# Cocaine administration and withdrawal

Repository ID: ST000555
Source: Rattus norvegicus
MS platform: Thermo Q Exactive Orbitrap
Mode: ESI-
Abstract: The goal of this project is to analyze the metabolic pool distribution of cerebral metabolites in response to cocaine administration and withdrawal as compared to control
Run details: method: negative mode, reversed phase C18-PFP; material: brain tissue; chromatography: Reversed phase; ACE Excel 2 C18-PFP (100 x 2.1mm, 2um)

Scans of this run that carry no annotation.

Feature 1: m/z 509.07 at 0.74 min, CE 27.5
+++ (> 50 %)	166.97

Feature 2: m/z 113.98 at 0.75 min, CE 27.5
+++ (> 50 %)	113.92

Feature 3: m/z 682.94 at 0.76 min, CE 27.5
+++ (> 50 %)	341.04
++ (15–50 %)	340.42; 622.87
+ (≤ 15 %)	221.05; 263.01; 280.74; 323.08; 443.10; 485.18; 502.24; 503.10; 520.85; 592.99; 604.23; 604.98; 664.71

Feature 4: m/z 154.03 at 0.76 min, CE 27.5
+++ (> 50 %)	154.17
+ (≤ 15 %)	93.01; 108.97; 110.02; 118.03; 136.01; 136.98

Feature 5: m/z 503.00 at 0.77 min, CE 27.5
+++ (> 50 %)	425.13; 485.02
++ (15–50 %)	221.07; 281.05
+ (≤ 15 %)	160.98; 179.00; 262.44; 263.06; 280.39; 305.11; 340.99; 400.99; 443.01; 466.97; 484.36

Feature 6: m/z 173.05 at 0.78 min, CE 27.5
+++ (> 50 %)	130.97
++ (15–50 %)	155.98
+ (≤ 15 %)	111.02; 173.17

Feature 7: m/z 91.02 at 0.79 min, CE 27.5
+++ (> 50 %)	90.95
+ (≤ 15 %)	58.91; 70.95; 88.93

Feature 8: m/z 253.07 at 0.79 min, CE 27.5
+++ (> 50 %)	178.94
++ (15–50 %)	88.99; 101.03; 113.03; 119.06; 142.95; 160.92
+ (≤ 15 %)	84.98; 87.03; 91.07; 99.00; 106.78; 124.99; 130.98; 148.88; 150.92

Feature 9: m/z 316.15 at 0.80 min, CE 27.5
+++ (> 50 %)	226.03
++ (15–50 %)	154.05
+ (≤ 15 %)	256.12; 268.00; 298.16

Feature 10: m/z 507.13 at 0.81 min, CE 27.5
+++ (> 50 %)	253.11

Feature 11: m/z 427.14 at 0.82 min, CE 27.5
+++ (> 50 %)	172.99
+ (≤ 15 %)	131.10

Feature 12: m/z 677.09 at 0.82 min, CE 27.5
+++ (> 50 %)	503.18
++ (15–50 %)	340.93; 425.11
+ (≤ 15 %)	221.02; 280.92; 323.05; 383.18; 424.47; 443.05; 484.51; 485.13

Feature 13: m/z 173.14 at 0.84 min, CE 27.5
+++ (> 50 %)	130.95
++ (15–50 %)	173.13
+ (≤ 15 %)	113.00; 129.07; 132.03; 154.92; 155.92

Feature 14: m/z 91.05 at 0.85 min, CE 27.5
+++ (> 50 %)	91.00
+ (≤ 15 %)	59.03; 71.00; 88.94

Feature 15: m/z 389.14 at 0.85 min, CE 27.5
+++ (> 50 %)	372.07
++ (15–50 %)	164.96; 285.11; 328.06
+ (≤ 15 %)	121.96; 165.90; 328.97; 345.02; 346.19

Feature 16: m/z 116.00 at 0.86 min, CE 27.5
+++ (> 50 %)	116.06

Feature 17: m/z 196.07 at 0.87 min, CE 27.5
+++ (> 50 %)	153.95
++ (15–50 %)	133.98
+ (≤ 15 %)	59.01; 110.09; 129.02; 136.00; 151.07; 151.99; 155.14; 164.92; 177.08; 177.99; 196.09

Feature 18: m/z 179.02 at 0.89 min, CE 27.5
+++ (> 50 %)	179.00
++ (15–50 %)	135.91
+ (≤ 15 %)	137.02; 143.06; 151.05; 161.02

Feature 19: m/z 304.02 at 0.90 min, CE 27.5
+++ (> 50 %)	109.98; 224.00
+ (≤ 15 %)	96.88; 148.98; 150.86; 176.06; 177.94; 179.95; 192.95; 206.04; 222.06; 225.04; 260.10; 286.06

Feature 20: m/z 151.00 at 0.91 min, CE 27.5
+++ (> 50 %)	151.02
+ (≤ 15 %)	108.02

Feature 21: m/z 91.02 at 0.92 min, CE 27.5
+++ (> 50 %)	91.00
+ (≤ 15 %)	59.00; 71.00; 88.97

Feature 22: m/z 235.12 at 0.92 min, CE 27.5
+++ (> 50 %)	106.96; 123.94
++ (15–50 %)	126.99; 171.02; 235.08
+ (≤ 15 %)	78.83; 80.89; 107.99; 108.83; 125.07; 128.19; 152.95; 169.13; 172.06; 172.89; 178.11; 190.03; 191.00; 206.55; 207.19; 217.90; 220.19

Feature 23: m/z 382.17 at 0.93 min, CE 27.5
+++ (> 50 %)	205.95
++ (15–50 %)	250.01
+ (≤ 15 %)	114.99; 133.95; 206.99; 232.02; 251.12; 266.09; 267.09; 364.00

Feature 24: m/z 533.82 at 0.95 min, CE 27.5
+++ (> 50 %)	382.12

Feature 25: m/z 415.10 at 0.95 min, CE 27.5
+++ (> 50 %)	178.91
++ (15–50 %)	143.03; 160.96; 235.11; 253.15
+ (≤ 15 %)	118.87; 125.01; 130.90; 148.86; 185.08; 187.07; 217.03; 221.10; 233.12; 235.99; 245.00; 261.96; 263.08; 280.91; 305.08; 323.02; 340.79; 354.93; 396.20

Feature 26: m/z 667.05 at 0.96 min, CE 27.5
+++ (> 50 %)	340.91; 503.04; 504.03
++ (15–50 %)	341.99; 424.84; 587.95; 605.08; 605.94
+ (≤ 15 %)	221.13; 222.10; 280.65; 281.86; 323.03; 324.20; 343.11; 383.19; 384.23; 425.71; 426.65; 442.91; 444.16; 485.15; 504.92; 545.13; 546.25; 587.04; 647.15; 648.12

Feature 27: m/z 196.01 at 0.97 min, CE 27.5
+++ (> 50 %)	152.04; 178.92
++ (15–50 %)	135.02
+ (≤ 15 %)	71.95; 78.95; 109.02; 129.01; 134.00; 176.98

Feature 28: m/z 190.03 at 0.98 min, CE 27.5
+++ (> 50 %)	146.00
+ (≤ 15 %)	88.94

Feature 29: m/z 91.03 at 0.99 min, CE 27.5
+++ (> 50 %)	90.92
+ (≤ 15 %)	58.95; 70.88; 88.98

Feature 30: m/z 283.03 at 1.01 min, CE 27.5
+++ (> 50 %)	150.95
+ (≤ 15 %)	151.99

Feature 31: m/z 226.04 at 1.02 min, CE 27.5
+++ (> 50 %)	207.99
++ (15–50 %)	146.07; 154.01; 165.09; 182.04
+ (≤ 15 %)	89.06; 110.03; 128.01; 136.91; 147.08; 163.19; 163.92; 209.06

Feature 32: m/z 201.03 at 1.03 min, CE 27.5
+++ (> 50 %)	156.05
+ (≤ 15 %)	113.97; 131.11; 183.09

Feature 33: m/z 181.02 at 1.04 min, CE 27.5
+++ (> 50 %)	137.89; 180.96
+ (≤ 15 %)	121.92; 136.39; 139.09

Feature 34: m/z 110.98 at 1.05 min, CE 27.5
+++ (> 50 %)	110.89

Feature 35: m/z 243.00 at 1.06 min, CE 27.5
+++ (> 50 %)	153.01
++ (15–50 %)	182.93
+ (≤ 15 %)	140.02

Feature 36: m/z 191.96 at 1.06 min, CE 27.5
+++ (> 50 %)	148.12

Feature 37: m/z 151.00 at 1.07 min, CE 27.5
+++ (> 50 %)	151.05
++ (15–50 %)	100.01
+ (≤ 15 %)	50.14; 108.02; 122.89; 135.92

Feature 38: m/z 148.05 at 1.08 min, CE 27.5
+++ (> 50 %)	147.98
+ (≤ 15 %)	100.03; 104.04; 106.11; 118.99; 120.03; 128.97; 130.02

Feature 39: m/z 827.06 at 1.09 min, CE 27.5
+++ (> 50 %)	323.05; 665.09
++ (15–50 %)	502.88; 587.04; 707.23; 749.08
+ (≤ 15 %)	305.08; 341.12; 424.95; 443.09; 545.23; 604.28; 605.05; 664.45; 766.94; 809.13

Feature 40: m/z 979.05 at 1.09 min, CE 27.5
+++ (> 50 %)	827.02
++ (15–50 %)	664.94
+ (≤ 15 %)	323.17; 502.93; 545.26; 587.22; 604.91; 707.15; 749.16; 766.96; 828.09; 829.04
